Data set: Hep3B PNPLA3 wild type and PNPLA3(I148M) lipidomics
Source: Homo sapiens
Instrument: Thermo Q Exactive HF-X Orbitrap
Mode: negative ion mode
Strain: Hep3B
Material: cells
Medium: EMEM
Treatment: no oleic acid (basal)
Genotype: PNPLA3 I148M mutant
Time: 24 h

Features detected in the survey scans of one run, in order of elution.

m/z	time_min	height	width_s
530.3096	8.78	5.5e4	11
214.4182	8.79	1.5e5	15
899.5632	8.79	9.0e4	13
207.0883	8.79	7.1e4	26
743.6347	8.79	7.1e4	23
774.5207	8.81	5.2e4	15
248.9726	8.82	3.1e5	203
819.5895	8.82	2.0e5	8
889.5121	8.82	1.5e5	14
236.9297	8.82	5.5e4	54
610.4458	8.84	2.1e5	17
1023.4800	8.84	1.4e5	13
898.5609	8.84	1.2e5	12
1085.4504	8.84	1.0e5	12
812.7242	8.84	7.4e4	12
816.5659	8.84	7.3e4	11
826.3988	8.84	6.8e4	11
787.4735	8.84	6.4e4	5
866.5564	8.84	5.7e4	6
839.6188	8.85	1.5e5	15
819.9504	8.85	1.0e5	7
280.9829	8.85	6.5e4	51
957.4999	8.85	6.4e4	9
903.4801	8.85	6.3e4	5
294.1792	8.85	4.6e4	13
904.6008	8.87	3.1e5	6
811.5825	8.87	2.9e5	18
949.4752	8.87	1.4e5	13
211.0972	8.87	6.9e4	9
302.8286	8.87	6.8e4	12
212.8813	8.87	6.7e4	21
269.2121	8.87	5.3e4	28
229.1444	8.87	3.9e4	12
749.6024	8.88	3.5e5	18
743.4871	8.88	3.1e5	6
681.6150	8.88	2.1e5	8
895.5494	8.88	2.0e5	6
473.2823	8.88	1.8e5	15
829.5914	8.88	1.8e5	12
766.5245	8.88	1.4e5	11
1024.4840	8.88	1.3e5	8
1640.0418	8.88	1.3e5	10
743.5951	8.88	1.0e5	15
221.1543	8.88	9.1e4	14
1153.4365	8.88	7.1e4	13
204.8794	8.88	7.0e4	11
239.0922	8.88	5.9e4	74
297.2431	8.88	5.9e4	6
798.6058	8.88	4.1e4	8
795.5878	8.90	2.7e5	30
841.6273	8.90	1.6e5	15
727.5997	8.90	1.2e5	8
1017.4626	8.90	1.0e5	12
1091.4681	8.90	8.6e4	13
819.1031	8.90	8.1e4	8
204.8847	8.90	7.1e4	5
409.3106	8.90	7.0e4	5
236.1052	8.90	6.9e4	15
794.5522	8.90	6.4e4	7
820.9560	8.90	6.2e4	5
904.4921	8.90	5.4e4	13
483.4425	8.90	4.1e4	8
812.5856	8.91	1.8e5	19
552.4633	8.91	1.6e5	7
407.1685	8.91	1.6e5	32
481.3320	8.91	1.1e5	15
1257.7303	8.91	8.5e4	4
219.8782	8.91	7.5e4	130
796.6354	8.91	6.7e4	5
922.5603	8.91	6.0e4	11
535.0554	8.91	5.6e4	10
302.8336	8.91	5.1e4	8
620.4507	8.93	3.3e5	8
710.4768	8.93	1.5e5	7
857.5193	8.93	1.3e5	4
843.5048	8.93	1.1e5	5
760.5139	8.93	1.1e5	14
233.9303	8.93	6.3e4	13
242.9942	8.93	5.6e4	11
242.1760	8.93	5.2e4	15
297.1620	8.93	4.3e4	13
486.9968	8.94	5.3e4	8
236.9297	8.94	5.3e4	20
787.5222	8.96	1.9e5	10
956.5622	8.96	1.2e5	5
368.9614	8.96	4.9e4	12
1066.6521	8.98	7.2e4	6
218.8775	8.98	5.8e4	22
1354.7840	8.99	2.2e5	7
758.5427	8.99	6.4e4	8
520.9097	8.99	4.6e4	10
297.0592	8.99	4.0e4	8
446.9056	8.99	3.8e4	14
857.5316	9.00	9.6e4	6
314.1122	9.00	6.3e4	23
815.5620	9.00	5.2e4	17
210.9686	9.02	4.0e4	17
701.5842	9.04	2.9e5	46
455.1535	9.04	4.3e4	9
943.4476	9.04	3.6e4	6
813.4914	9.05	1.4e5	12
718.5744	9.05	1.4e5	7
881.4777	9.05	6.2e4	15
703.5902	9.05	5.1e4	11
806.4979	9.07	2.9e5	9
730.4671	9.07	8.5e4	13
691.5550	9.07	5.4e4	12
348.9540	9.07	5.0e4	10
310.9309	9.07	4.8e4	15
228.9937	9.07	4.1e4	10
816.5394	9.08	4.3e4	8
224.8799	9.08	4.1e4	16
704.4667	9.10	1.0e5	6
783.5192	9.10	6.0e4	14
808.5206	9.10	5.6e4	10
820.5670	9.10	3.9e4	5
705.4708	9.11	9.8e4	9
664.4828	9.11	4.7e4	14
891.5207	9.11	4.2e4	12
1143.6456	9.11	4.1e4	8
988.4311	9.11	3.9e4	12
767.4876	9.13	2.5e5	7
749.5977	9.13	2.1e5	36
722.8623	9.13	5.3e4	8
792.5400	9.14	1.4e5	16
718.4673	9.14	7.1e4	14
763.5107	9.14	6.0e4	13
1017.5004	9.14	5.6e4	7
629.4429	9.14	3.7e4	15
858.4734	9.16	1.6e5	12
926.4615	9.16	9.2e4	13
852.4564	9.16	7.0e4	16
791.6134	9.16	6.1e4	5
299.2590	9.16	4.8e4	10
943.4966	9.16	4.7e4	9
722.8497	9.16	4.2e4	5
785.5215	9.16	3.9e4	11
702.5873	9.17	1.7e5	31
750.6051	9.17	1.1e5	24
875.5075	9.17	7.1e4	10
950.5157	9.17	6.1e4	8
845.5789	9.17	5.1e4	5
722.1485	9.17	5.0e4	11
302.8292	9.17	3.8e4	20
684.4618	9.17	3.7e4	6
719.4945	9.17	3.7e4	8
802.4635	9.19	1.1e5	9
1423.0490	9.19	6.7e4	9
994.4492	9.19	5.6e4	7
295.2278	9.19	5.1e4	16
682.6188	9.19	4.7e4	7
242.9944	9.19	4.5e4	17
745.9242	9.19	4.2e4	6
663.4802	9.20	2.1e5	14
716.5323	9.20	1.3e5	11
770.5063	9.20	1.2e5	10
784.5198	9.20	7.1e4	15
844.5706	9.20	5.9e4	12
716.8702	9.22	4.8e4	8
728.1943	9.22	4.5e4	8
811.5329	9.23	3.4e5	13
794.5555	9.23	1.1e5	14
868.5709	9.23	7.6e4	7
595.3258	9.23	4.3e4	14
221.8786	9.23	4.0e4	5
898.5608	9.26	3.5e5	12
634.4455	9.26	1.6e5	9
657.4985	9.26	9.7e4	6
731.4864	9.26	7.6e4	6
916.5320	9.26	7.0e4	19
212.9644	9.26	4.3e4	23
269.2122	9.26	3.6e4	7
1054.6529	9.28	2.9e5	7
678.4709	9.28	5.9e4	16
1020.4641	9.28	5.5e4	14
679.4737	9.28	4.2e4	16
559.4002	9.29	5.9e4	5
590.4191	9.29	5.5e4	7
830.5955	9.29	4.9e4	12
756.4822	9.31	1.2e5	9
690.4993	9.32	5.7e4	16
227.0921	9.32	5.5e4	56
831.5030	9.34	1.2e5	5
896.4669	9.34	9.0e4	7
885.4919	9.34	8.4e4	21
748.9001	9.34	6.0e4	19
294.1792	9.34	5.2e4	29
949.5062	9.35	1.8e5	7
952.4761	9.35	1.1e5	19
878.4718	9.35	9.1e4	18
1017.4956	9.35	8.7e4	6
1452.0261	9.35	6.9e4	12
1014.4460	9.35	6.7e4	22
271.2279	9.35	5.4e4	38
1585.0312	9.35	5.2e4	5
742.5818	9.35	5.0e4	14
310.9309	9.35	4.8e4	18
285.2071	9.35	4.4e4	14
828.4796	9.37	2.5e5	7
813.5364	9.37	1.1e5	9
